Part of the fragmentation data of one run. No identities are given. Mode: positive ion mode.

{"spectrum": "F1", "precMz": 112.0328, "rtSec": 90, "m_z": [89.507, 99.530], "RelativeIntensity": [100, 98]}

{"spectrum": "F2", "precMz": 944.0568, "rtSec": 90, "m_z": [237.119, 240.919, 562.718, 575.785, 699.141, 728.748, 798.681, 887.661, 944.070], "RelativeIntensity": [100, 10, 57, 47, 76, 49, 57, 73, 27]}

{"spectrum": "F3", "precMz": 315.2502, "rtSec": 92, "m_z": [102.087, 130.051, 131.010, 143.047, 149.057, 152.975, 195.808, 197.002, 221.027, 227.132, 228.965, 229.043, 231.914, 237.220, 241.092, 243.014, 257.128, 266.921, 283.962, 301.222, 313.073, 313.123], "RelativeIntensity": [82, 71, 91, 75, 79, 91, 59, 45, 52, 57, 93, 87, 98, 62, 100, 82, 77, 55, 45, 66, 36, 62]}

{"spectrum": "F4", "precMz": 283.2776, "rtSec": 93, "m_z": [101.128, 133.090, 143.109, 144.991, 147.929, 164.990, 177.112, 179.037, 195.068, 221.028, 237.004, 243.235, 249.121, 265.190, 267.083, 267.161, 281.105, 281.128], "RelativeIntensity": [43, 84, 64, 78, 84, 51, 68, 43, 46, 62, 52, 62, 68, 56, 41, 60, 91, 100]}

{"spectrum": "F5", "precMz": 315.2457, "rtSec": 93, "m_z": [129.047, 130.997, 149.062, 166.977, 172.915, 186.093, 195.004, 216.120, 221.034, 251.078, 279.229], "RelativeIntensity": [61, 79, 79, 70, 100, 81, 74, 65, 65, 68, 63]}

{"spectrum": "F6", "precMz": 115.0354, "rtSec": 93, "m_z": [98.955, 115.035], "RelativeIntensity": [59, 100]}

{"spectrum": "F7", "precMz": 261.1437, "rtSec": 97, "m_z": [79.970, 111.095, 112.993, 125.052, 132.109, 132.827, 138.973, 139.076, 174.991, 181.056, 187.082, 198.109, 203.107, 205.103, 216.887, 221.037, 258.972, 259.107, 259.142], "RelativeIntensity": [89, 57, 82, 18, 73, 100, 96, 80, 80, 75, 66, 75, 68, 89, 66, 59, 79, 54, 62]}

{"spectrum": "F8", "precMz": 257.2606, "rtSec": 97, "m_z": [89.873, 93.927, 133.082, 135.117, 148.950, 156.099, 177.117, 195.058, 219.050, 220.218, 223.048, 237.214, 238.220, 239.013, 239.148, 239.220, 240.149, 241.147, 255.123], "RelativeIntensity": [6, 5, 15, 17, 19, 22, 10, 21, 23, 23, 10, 10, 5, 16, 100, 16, 18, 21, 17]}

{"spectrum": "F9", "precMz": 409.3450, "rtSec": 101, "m_z": [114.960, 142.124, 200.165, 218.168, 265.080, 276.224, 322.113, 323.218, 343.897, 352.426, 360.882], "RelativeIntensity": [75, 100, 87, 69, 74, 87, 97, 79, 90, 16, 44]}

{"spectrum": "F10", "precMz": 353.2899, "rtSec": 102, "m_z": [151.095, 163.060, 177.003, 193.019, 194.912, 217.093, 224.056, 253.007, 262.914, 266.030, 278.076, 293.286, 295.194, 333.190, 338.083, 349.849, 351.283], "RelativeIntensity": [26, 30, 23, 35, 22, 30, 32, 39, 31, 46, 29, 34, 31, 27, 7, 40, 100]}

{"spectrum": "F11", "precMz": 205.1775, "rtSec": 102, "m_z": [120.115, 128.059, 129.106, 138.123, 142.122, 144.989, 145.049, 145.084, 152.960, 160.988, 163.017, 163.941, 167.140, 168.919, 169.079, 180.165, 186.949, 187.012, 187.104, 188.081, 188.979, 189.094], "RelativeIntensity": [59, 37, 55, 62, 44, 42, 55, 38, 63, 35, 36, 36, 100, 30, 55, 59, 79, 38, 49, 58, 48, 54]}

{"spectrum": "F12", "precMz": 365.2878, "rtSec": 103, "m_z": [103.099, 111.055, 131.070, 142.123, 160.135, 217.906, 232.150, 233.155, 244.942, 245.029, 245.154, 258.867, 304.262, 305.016, 305.242, 319.177, 334.703, 363.190], "RelativeIntensity": [49, 65, 36, 52, 100, 37, 48, 54, 51, 58, 68, 62, 46, 44, 47, 39, 49, 43]}

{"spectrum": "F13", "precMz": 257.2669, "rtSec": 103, "m_z": [117.059, 131.104, 133.084, 157.103, 173.009, 183.108, 190.138, 195.096, 196.103, 198.112, 209.089, 210.840, 218.932, 219.062, 223.044, 239.150, 243.123], "RelativeIntensity": [39, 32, 30, 35, 39, 28, 32, 28, 34, 21, 27, 6, 37, 22, 26, 100, 23]}

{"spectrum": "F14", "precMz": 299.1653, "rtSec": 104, "m_z": [103.867, 153.086, 155.101, 177.085, 180.903, 191.108, 205.014, 205.163, 239.244, 240.008, 240.159, 242.757, 249.073, 257.153, 257.252, 258.150, 258.284, 281.141, 282.250, 283.120, 283.172, 297.145], "RelativeIntensity": [27, 27, 31, 24, 28, 26, 27, 25, 30, 10, 38, 16, 32, 21, 21, 26, 25, 31, 28, 17, 100, 54]}

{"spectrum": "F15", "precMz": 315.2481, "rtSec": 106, "m_z": [112.092, 125.099, 130.999, 137.177, 168.110, 221.034, 223.038, 223.089, 237.217, 239.044, 241.005, 243.079, 245.172, 253.110, 254.038, 257.131, 259.030, 281.265, 297.146, 313.107, 313.121, 313.127], "RelativeIntensity": [43, 43, 100, 45, 37, 53, 40, 43, 43, 45, 25, 20, 46, 34, 43, 42, 28, 30, 30, 45, 27, 35]}

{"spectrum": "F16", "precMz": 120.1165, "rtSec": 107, "m_z": [91.033, 103.049, 118.090], "RelativeIntensity": [84, 58, 100]}

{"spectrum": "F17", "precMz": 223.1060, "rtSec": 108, "m_z": [77.878, 97.975, 113.004, 118.082, 130.997, 177.003, 182.971, 183.970, 186.109, 191.995, 197.850, 209.032, 221.085], "RelativeIntensity": [13, 32, 9, 52, 52, 100, 60, 41, 88, 31, 19, 9, 76]}

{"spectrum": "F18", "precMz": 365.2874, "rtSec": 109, "m_z": [108.870, 133.981, 142.120, 157.128, 160.131, 161.131, 208.974, 209.092, 232.147, 251.094, 261.895, 278.093, 282.277, 303.143, 305.023, 319.735, 320.177, 322.131, 337.392, 363.113, 363.199, 363.314], "RelativeIntensity": [100, 35, 73, 74, 56, 53, 42, 55, 64, 85, 85, 86, 65, 61, 47, 50, 56, 50, 85, 53, 62, 80]}

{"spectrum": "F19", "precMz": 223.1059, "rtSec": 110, "m_z": [114.956, 130.999, 141.104, 142.959, 153.076, 153.922, 160.961, 168.958, 175.026, 175.078, 178.955, 192.058, 200.954, 202.892, 205.086, 206.079, 207.831, 221.077], "RelativeIntensity": [32, 100, 36, 16, 11, 37, 45, 23, 27, 30, 17, 38, 25, 25, 28, 20, 29, 23]}

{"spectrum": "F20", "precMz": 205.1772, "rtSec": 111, "m_z": [112.987, 122.066, 122.099, 128.982, 129.112, 130.069, 138.118, 141.130, 142.125, 151.037, 151.078, 158.131, 160.131, 161.051, 167.139, 168.134, 176.088, 186.060, 187.063, 195.040, 199.178, 203.104], "RelativeIntensity": [18, 15, 12, 17, 43, 13, 21, 18, 14, 19, 17, 19, 14, 13, 100, 20, 13, 23, 15, 17, 14, 18]}

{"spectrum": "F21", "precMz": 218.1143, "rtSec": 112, "m_z": [130.067, 144.079, 146.115, 154.896, 155.059, 160.207, 167.100, 174.992, 177.008, 180.107, 183.100, 185.082, 185.109, 188.061], "RelativeIntensity": [28, 100, 9, 24, 40, 12, 28, 40, 46, 40, 36, 29, 40, 24]}

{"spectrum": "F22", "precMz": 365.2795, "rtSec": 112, "m_z": [115.072, 126.983, 132.111, 160.128, 167.067, 189.962, 211.175, 231.293, 232.153, 233.161, 234.159, 250.083, 264.083, 271.958, 298.111, 303.069, 304.224, 307.084, 345.086, 345.145, 346.104, 347.186], "RelativeIntensity": [33, 36, 32, 34, 54, 45, 42, 27, 100, 32, 35, 33, 33, 29, 38, 42, 27, 27, 28, 27, 40, 28]}

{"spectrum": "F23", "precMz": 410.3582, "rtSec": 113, "m_z": [200.159, 203.039, 218.170, 218.197, 254.915, 275.101, 276.214, 277.218, 303.118, 313.094, 321.018, 323.218, 349.950, 374.155, 377.009, 392.140, 394.014], "RelativeIntensity": [38, 41, 100, 12, 29, 54, 43, 45, 44, 39, 33, 34, 10, 36, 36, 43, 38]}

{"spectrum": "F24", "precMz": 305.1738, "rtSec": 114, "m_z": [84.906, 113.059, 118.039, 137.060, 140.896, 158.846, 186.924, 209.161, 215.015, 223.074, 225.076, 236.118, 240.128, 243.030, 243.058, 249.105, 253.094, 264.788, 274.909, 285.271, 289.112, 303.149], "RelativeIntensity": [45, 54, 55, 100, 47, 66, 49, 41, 46, 47, 46, 51, 49, 42, 42, 41, 42, 45, 48, 56, 42, 60]}

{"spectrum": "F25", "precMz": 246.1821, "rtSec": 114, "m_z": [103.899, 127.039, 142.985, 143.075, 154.018, 164.977, 184.089, 187.052, 211.132, 219.061], "RelativeIntensity": [25, 88, 100, 94, 59, 57, 63, 63, 69, 96]}

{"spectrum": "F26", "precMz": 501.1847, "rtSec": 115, "m_z": [102.053, 105.940, 163.055, 181.994, 183.895, 190.014, 231.023, 237.119, 243.086, 317.838, 318.132, 342.079, 411.062, 412.900, 413.203, 429.094, 442.299, 472.099, 495.158], "RelativeIntensity": [49, 7, 58, 38, 28, 69, 34, 65, 77, 53, 52, 66, 28, 44, 61, 61, 100, 37, 38]}

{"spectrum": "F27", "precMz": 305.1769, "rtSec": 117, "m_z": [113.057, 121.925, 122.033, 135.122, 137.058, 138.064, 166.075, 169.103, 171.052, 179.064, 197.055, 207.074, 223.098, 230.138, 257.022, 267.093, 271.102, 293.061], "RelativeIntensity": [39, 39, 47, 48, 100, 37, 27, 51, 33, 33, 43, 44, 21, 39, 44, 48, 49, 38]}

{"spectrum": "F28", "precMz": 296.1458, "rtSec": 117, "m_z": [117.091, 120.080, 121.081, 130.999, 131.047, 139.137, 148.948, 158.934, 160.132, 161.061, 161.133, 166.091, 175.980, 181.160, 188.053, 196.985, 231.108, 233.228, 234.162, 236.990, 279.106, 294.248], "RelativeIntensity": [36, 44, 46, 39, 39, 52, 49, 45, 66, 40, 100, 42, 35, 44, 36, 44, 41, 46, 54, 39, 42, 64]}

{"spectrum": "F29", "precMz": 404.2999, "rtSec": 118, "m_z": [123.020, 123.046, 123.117, 134.955, 142.118, 211.094, 223.056, 232.997, 233.146, 235.892, 243.138, 250.312, 254.962, 313.063, 337.015, 343.107, 344.118, 346.192, 361.177, 395.196, 401.715, 402.121], "RelativeIntensity": [100, 86, 90, 84, 88, 75, 88, 98, 82, 59, 65, 96, 78, 84, 75, 88, 75, 65, 71, 84, 90, 100]}

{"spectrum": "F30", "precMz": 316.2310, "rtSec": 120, "m_z": [112.991, 118.088, 139.046, 149.054, 176.091, 177.056, 201.163, 202.053, 216.120, 220.052, 223.092, 223.139, 225.841, 254.111, 263.114, 299.246, 314.175, 314.212], "RelativeIntensity": [75, 75, 59, 63, 59, 65, 72, 63, 68, 57, 100, 69, 9, 65, 78, 38, 68, 96]}

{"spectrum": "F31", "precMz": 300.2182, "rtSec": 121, "m_z": [78.036, 133.084, 134.090, 135.096, 135.958, 137.056, 177.114, 181.051, 195.026, 195.118, 207.005, 208.138, 239.229, 240.996, 244.098, 247.133, 257.246, 258.249, 260.033, 272.020, 273.108, 283.207], "RelativeIntensity": [25, 26, 22, 28, 19, 100, 25, 17, 21, 16, 20, 29, 26, 26, 28, 33, 30, 28, 16, 25, 19, 32]}

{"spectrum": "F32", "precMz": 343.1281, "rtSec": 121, "m_z": [115.084, 127.962, 163.070, 174.100, 181.045, 207.123, 212.084, 222.982, 252.091, 276.754, 283.177, 309.222, 322.206, 327.126, 341.156], "RelativeIntensity": [57, 64, 83, 95, 74, 64, 55, 100, 52, 55, 60, 60, 72, 78, 74]}

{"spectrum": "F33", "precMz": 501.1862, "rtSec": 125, "m_z": [129.104, 137.055, 153.069, 192.995, 207.072, 212.087, 221.037, 299.147, 344.078, 373.125, 383.085, 385.829, 406.147, 409.064, 423.118, 437.055, 440.139, 446.777, 481.255, 489.762, 494.744, 499.166], "RelativeIntensity": [69, 100, 65, 80, 80, 100, 61, 82, 57, 67, 71, 86, 84, 90, 78, 61, 67, 78, 71, 63, 67, 67]}

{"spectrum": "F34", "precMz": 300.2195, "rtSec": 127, "m_z": [97.064, 116.071, 133.085, 134.094, 137.058, 142.978, 157.083, 171.015, 176.112, 177.111, 178.113, 190.995, 195.127, 201.036, 237.141, 239.075, 239.109, 267.061, 268.067, 282.137, 283.176, 283.211], "RelativeIntensity": [28, 26, 77, 25, 58, 28, 23, 29, 26, 28, 42, 34, 27, 22, 31, 28, 25, 24, 29, 23, 100, 23]}

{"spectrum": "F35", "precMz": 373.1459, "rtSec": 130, "m_z": [137.977, 148.062, 175.112, 221.107, 229.118, 231.135, 245.104, 285.136, 299.098, 305.882, 309.163, 311.020, 314.187, 326.147, 329.390, 332.181, 335.913, 337.278, 340.197, 357.207, 358.979, 371.197], "RelativeIntensity": [49, 64, 100, 61, 86, 49, 78, 58, 78, 15, 61, 17, 37, 53, 85, 68, 47, 53, 71, 54, 41, 69]}

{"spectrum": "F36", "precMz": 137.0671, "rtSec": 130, "m_z": [93.043, 107.075, 113.966, 116.968, 118.864, 122.028, 122.044], "RelativeIntensity": [90, 60, 77, 100, 81, 79, 92]}

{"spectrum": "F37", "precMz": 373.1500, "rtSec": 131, "m_z": [133.080, 169.090, 171.093, 180.059, 207.068, 213.065, 215.962, 225.064, 245.138, 259.065, 260.197, 311.119, 325.210, 338.182, 339.193, 354.128, 360.157, 363.219, 367.670, 368.018, 371.117, 371.159], "RelativeIntensity": [87, 71, 69, 63, 94, 92, 56, 68, 84, 100, 81, 60, 65, 79, 63, 65, 81, 89, 60, 71, 65, 58]}

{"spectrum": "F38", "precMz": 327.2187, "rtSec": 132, "m_z": [124.082, 132.970, 133.085, 134.088, 154.980, 177.109, 186.063, 212.142, 225.106, 239.063, 239.149, 240.110, 241.070, 251.107, 267.051, 267.116, 267.256, 268.272, 280.185, 285.269, 325.125, 325.268], "RelativeIntensity": [71, 61, 70, 64, 52, 55, 55, 62, 78, 91, 72, 97, 58, 51, 100, 57, 65, 52, 61, 83, 57, 55]}

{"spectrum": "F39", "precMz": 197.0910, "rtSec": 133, "m_z": [115.035, 138.066, 151.034, 160.040, 179.032, 179.070, 180.118, 181.082, 194.832, 195.082, 195.124], "RelativeIntensity": [57, 46, 49, 38, 36, 44, 45, 48, 35, 100, 46]}

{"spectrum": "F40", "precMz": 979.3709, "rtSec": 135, "m_z": [165.054, 167.067, 314.046, 318.143, 398.360, 455.731, 498.237, 501.066, 501.156, 502.155, 503.161, 531.161, 564.097, 565.687, 571.219, 581.098, 603.972, 667.149, 704.699, 759.698, 834.853, 868.309], "RelativeIntensity": [39, 40, 39, 39, 39, 31, 49, 31, 100, 60, 53, 33, 36, 38, 39, 32, 33, 34, 32, 32, 33, 35]}

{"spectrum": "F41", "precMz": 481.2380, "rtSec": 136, "m_z": [123.049, 154.055, 185.078, 192.075, 195.062, 209.078, 223.095, 248.114, 253.091, 281.100, 299.108, 299.134, 317.121, 317.165, 318.122, 319.104, 337.093, 347.134, 351.068, 410.151, 435.143, 478.992], "RelativeIntensity": [40, 41, 70, 40, 42, 57, 66, 35, 41, 65, 45, 39, 100, 39, 37, 43, 35, 41, 36, 38, 42, 38]}

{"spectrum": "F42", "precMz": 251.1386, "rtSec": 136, "m_z": [93.057, 96.052, 121.949, 132.081, 145.061, 159.047, 177.068, 205.034, 205.077, 206.033, 208.138, 210.095, 211.980, 217.013, 219.059, 223.050, 229.140, 232.074, 234.902, 243.129, 249.070], "RelativeIntensity": [91, 52, 94, 70, 69, 70, 73, 63, 49, 39, 63, 82, 76, 58, 40, 67, 87, 100, 72, 42, 69]}

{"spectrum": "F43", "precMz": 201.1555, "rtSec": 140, "m_z": [98.957, 107.042, 109.059, 112.024, 113.093, 125.020, 126.027, 133.032, 135.006, 135.080, 140.042, 150.971, 153.054, 156.067, 158.965, 167.036, 180.072, 181.080, 199.057], "RelativeIntensity": [31, 32, 36, 37, 22, 26, 15, 45, 36, 39, 39, 42, 47, 44, 37, 21, 38, 100, 38]}

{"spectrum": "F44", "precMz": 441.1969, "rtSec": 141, "m_z": [146.095, 152.058, 168.051, 190.006, 197.122, 231.087, 247.039, 251.126, 255.064, 263.017, 272.224, 291.065, 324.110, 338.186, 346.971, 348.905, 358.207, 392.195, 395.228, 404.812, 427.204, 439.206], "RelativeIntensity": [63, 58, 65, 79, 70, 61, 82, 72, 65, 68, 88, 63, 56, 60, 70, 91, 81, 60, 95, 65, 67, 100]}

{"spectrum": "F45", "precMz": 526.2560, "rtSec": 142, "m_z": [131.079, 139.083, 163.038, 168.136, 183.067, 215.077, 234.061, 237.116, 256.022, 260.079, 267.121, 283.181, 289.018, 305.159, 347.156, 399.086, 416.162, 434.445, 450.169, 488.217, 507.739, 509.826], "RelativeIntensity": [81, 81, 100, 90, 87, 96, 67, 75, 75, 98, 92, 77, 90, 94, 79, 73, 69, 71, 94, 83, 71, 77]}

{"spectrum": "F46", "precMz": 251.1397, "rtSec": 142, "m_z": [112.030, 123.079, 128.948, 131.001, 138.106, 145.072, 148.991, 170.017, 175.996, 193.088, 196.100, 197.097, 207.083, 209.107, 210.098, 215.103, 218.155, 225.285, 235.149, 249.110, 249.115, 249.142], "RelativeIntensity": [70, 40, 100, 97, 46, 76, 71, 56, 70, 64, 69, 64, 81, 59, 69, 47, 49, 53, 54, 64, 96, 57]}

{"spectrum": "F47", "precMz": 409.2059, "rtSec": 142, "m_z": [137.114, 139.050, 142.120, 160.133, 167.075, 168.072, 209.095, 220.061, 239.136, 261.155, 305.138, 335.173, 345.138, 348.028, 368.253, 369.237, 374.132, 391.178, 394.847, 407.186, 407.242, 407.288], "RelativeIntensity": [73, 100, 81, 81, 85, 85, 83, 83, 87, 92, 73, 81, 75, 96, 83, 73, 96, 85, 79, 83, 88, 100]}

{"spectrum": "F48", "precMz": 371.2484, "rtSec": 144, "m_z": [103.130, 117.089, 131.072, 133.086, 177.110, 179.133, 185.949, 188.164, 221.133, 240.089, 258.153, 259.040, 272.762, 283.171, 284.166, 293.017, 311.164, 327.209, 328.203, 351.668, 353.214, 355.163], "RelativeIntensity": [34, 30, 45, 100, 57, 40, 31, 30, 59, 46, 30, 33, 35, 32, 41, 30, 33, 31, 41, 33, 39, 40]}

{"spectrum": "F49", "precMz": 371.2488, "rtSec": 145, "m_z": [89.114, 95.060, 107.073, 110.072, 130.051, 133.087, 177.109, 178.117, 196.126, 221.137, 222.136, 229.025, 238.107, 249.111, 265.161, 283.178, 327.197, 352.217, 354.218, 360.199, 364.206, 369.145], "RelativeIntensity": [32, 36, 31, 38, 45, 100, 58, 42, 37, 45, 31, 41, 31, 36, 30, 63, 54, 39, 32, 32, 38, 40]}

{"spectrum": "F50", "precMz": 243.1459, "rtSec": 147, "m_z": [102.009, 112.037, 114.916, 129.061, 132.101, 134.103, 139.034, 153.122, 158.989, 174.962, 187.003, 197.130, 198.126, 207.128, 208.141, 212.928, 216.094, 225.133, 227.123, 227.162, 241.142, 241.199], "RelativeIntensity": [23, 29, 29, 16, 47, 56, 23, 25, 25, 21, 23, 100, 24, 18, 21, 23, 25, 34, 27, 23, 70, 28]}

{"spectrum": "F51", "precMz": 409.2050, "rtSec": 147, "m_z": [106.046, 113.065, 127.039, 136.063, 160.133, 187.077, 192.036, 215.115, 218.097, 263.017, 278.153, 280.128, 289.871, 318.093, 333.092, 342.801, 356.071, 376.160, 393.188, 398.133, 407.073, 407.243], "RelativeIntensity": [66, 53, 66, 59, 71, 53, 62, 52, 57, 70, 55, 70, 55, 59, 56, 52, 66, 100, 53, 57, 55, 55]}

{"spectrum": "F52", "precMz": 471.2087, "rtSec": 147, "m_z": [110.070, 114.096, 127.072, 173.083, 179.069, 210.095, 216.120, 225.082, 232.074, 243.089, 245.026, 249.080, 263.091, 283.261, 295.157, 303.166, 308.100, 342.105, 348.812, 455.246, 469.165, 469.384], "RelativeIntensity": [62, 79, 83, 83, 98, 94, 100, 85, 74, 72, 83, 96, 64, 77, 64, 62, 72, 74, 98, 70, 89, 70]}

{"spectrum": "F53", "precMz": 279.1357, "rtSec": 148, "m_z": [89.020, 109.024, 118.043, 120.078, 132.995, 133.088, 148.989, 149.023, 151.076, 175.139, 177.027, 213.074, 216.126, 220.126, 237.054, 241.014, 243.123, 246.099, 258.172, 261.119, 265.172, 277.095], "RelativeIntensity": [34, 32, 35, 33, 41, 35, 54, 37, 30, 40, 42, 23, 36, 21, 25, 24, 38, 17, 41, 50, 100, 35]}

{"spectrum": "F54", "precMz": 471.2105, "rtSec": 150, "m_z": [91.088, 95.049, 146.098, 187.066, 200.143, 210.115, 219.185, 243.083, 272.109, 282.331, 283.159, 326.166, 336.274, 353.069, 363.356, 381.198, 415.054, 418.744, 426.230, 455.251, 468.192, 469.164], "RelativeIntensity": [52, 71, 68, 56, 73, 58, 78, 60, 62, 79, 78, 67, 52, 67, 52, 58, 60, 86, 66, 71, 79, 100]}

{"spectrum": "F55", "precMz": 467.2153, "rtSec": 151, "m_z": [95.054, 106.042, 119.044, 135.075, 197.231, 202.079, 209.084, 213.108, 318.072, 318.971, 324.185, 331.072, 354.139, 355.129, 371.224, 391.119, 405.248, 413.220, 420.130, 434.333, 447.256, 450.237], "RelativeIntensity": [87, 67, 70, 80, 72, 93, 69, 82, 80, 78, 94, 70, 96, 85, 85, 74, 87, 74, 100, 72, 70, 78]}

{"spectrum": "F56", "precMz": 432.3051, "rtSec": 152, "m_z": [133.086, 140.988, 176.080, 177.110, 178.109, 181.050, 211.077, 221.133, 265.160, 292.142, 327.205, 353.245, 371.223, 389.754, 396.205, 407.708, 415.167, 415.250, 415.791, 416.254, 417.250, 417.287], "RelativeIntensity": [8, 7, 6, 13, 6, 7, 7, 14, 12, 6, 10, 7, 7, 7, 10, 7, 8, 100, 7, 10, 10, 9]}

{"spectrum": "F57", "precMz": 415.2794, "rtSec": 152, "m_z": [106.046, 133.084, 161.094, 199.161, 209.127, 213.047, 238.749, 248.097, 265.174, 284.169, 286.135, 309.194, 310.090, 310.206, 356.856, 371.238, 371.277, 373.685, 381.209, 389.087, 389.232, 413.207], "RelativeIntensity": [51, 100, 63, 52, 48, 50, 55, 52, 72, 46, 48, 52, 62, 71, 46, 60, 53, 65, 57, 62, 69, 46]}

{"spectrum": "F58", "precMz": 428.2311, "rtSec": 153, "m_z": [95.052, 135.038, 160.905, 170.059, 171.067, 184.069, 189.072, 193.085, 243.073, 259.065, 265.145, 335.107, 383.081, 383.380, 386.097, 395.199, 411.207, 415.102, 415.252, 420.190, 425.289, 426.172], "RelativeIntensity": [33, 21, 20, 24, 20, 29, 21, 19, 25, 21, 28, 22, 27, 28, 21, 20, 19, 19, 100, 21, 21, 20]}

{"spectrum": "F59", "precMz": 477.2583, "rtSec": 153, "m_z": [137.058, 148.084, 149.093, 152.026, 169.069, 174.039, 179.074, 213.088, 225.126, 316.144, 331.159, 357.119, 361.188, 362.233, 387.201, 415.253, 422.969, 445.721, 448.216, 451.178, 474.277, 475.140], "RelativeIntensity": [66, 75, 69, 75, 100, 73, 69, 70, 69, 73, 66, 83, 88, 67, 75, 70, 83, 75, 70, 69, 80, 81]}

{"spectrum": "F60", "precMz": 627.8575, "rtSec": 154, "m_z": [211.054, 211.106, 221.078, 317.044, 343.104, 345.193, 351.131, 365.224, 369.217, 440.213, 467.175, 468.195, 475.079, 477.286, 512.247, 512.585, 555.747, 555.893, 563.761, 582.701, 597.995, 626.171], "RelativeIntensity": [57, 69, 61, 65, 59, 76, 62, 59, 61, 72, 59, 59, 100, 96, 81, 86, 69, 70, 63, 85, 61, 59]}

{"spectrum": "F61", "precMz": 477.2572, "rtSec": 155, "m_z": [110.072, 114.990, 115.038, 118.071, 128.009, 133.046, 137.062, 141.095, 145.051, 157.061, 171.059, 174.053, 207.100, 211.085, 245.119, 255.143, 295.101, 324.063, 346.233, 362.195, 435.150, 475.262], "RelativeIntensity": [54, 57, 49, 49, 48, 46, 54, 53, 46, 49, 63, 53, 47, 53, 100, 52, 70, 50, 52, 50, 62, 46]}

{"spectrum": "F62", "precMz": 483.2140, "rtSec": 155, "m_z": [118.090, 121.103, 123.042, 135.071, 137.058, 193.083, 219.100, 226.089, 235.091, 252.076, 262.120, 271.141, 280.078, 294.200, 297.114, 301.129, 308.166, 336.197, 364.031, 422.155, 478.491, 481.132], "RelativeIntensity": [91, 59, 79, 59, 100, 65, 59, 71, 66, 68, 69, 65, 65, 76, 68, 69, 68, 65, 60, 65, 76, 66]}

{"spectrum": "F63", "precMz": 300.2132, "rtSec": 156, "m_z": [121.092, 148.082, 149.056, 150.060, 161.089, 190.121, 193.091, 193.137, 202.106, 209.117, 216.120, 224.089, 227.213, 245.116, 254.070, 257.239, 263.113, 270.133, 280.808, 282.041, 285.131, 289.769], "RelativeIntensity": [48, 54, 59, 96, 51, 63, 66, 59, 82, 56, 54, 52, 49, 53, 58, 100, 57, 51, 66, 52, 59, 62]}

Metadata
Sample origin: Homo sapiens
Acquired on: maXis
Study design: Skin swabs from many body sites of two healthy volunteers were analysed by LC-MS/MS to map the molecular composition of the skin surface in 3D. Beauty products used by the subjects and blanks are also included.
Preparation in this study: Moist swabs (50% ethanol), extracted in ethanol-water (1:1); reverse-phase C18 LC, ESI positive, Bruker maXis Impact MS/MS.
Material: skin swab
Extract: ethanol-water (1:1)
Method: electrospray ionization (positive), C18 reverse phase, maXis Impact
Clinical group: healthy
Project: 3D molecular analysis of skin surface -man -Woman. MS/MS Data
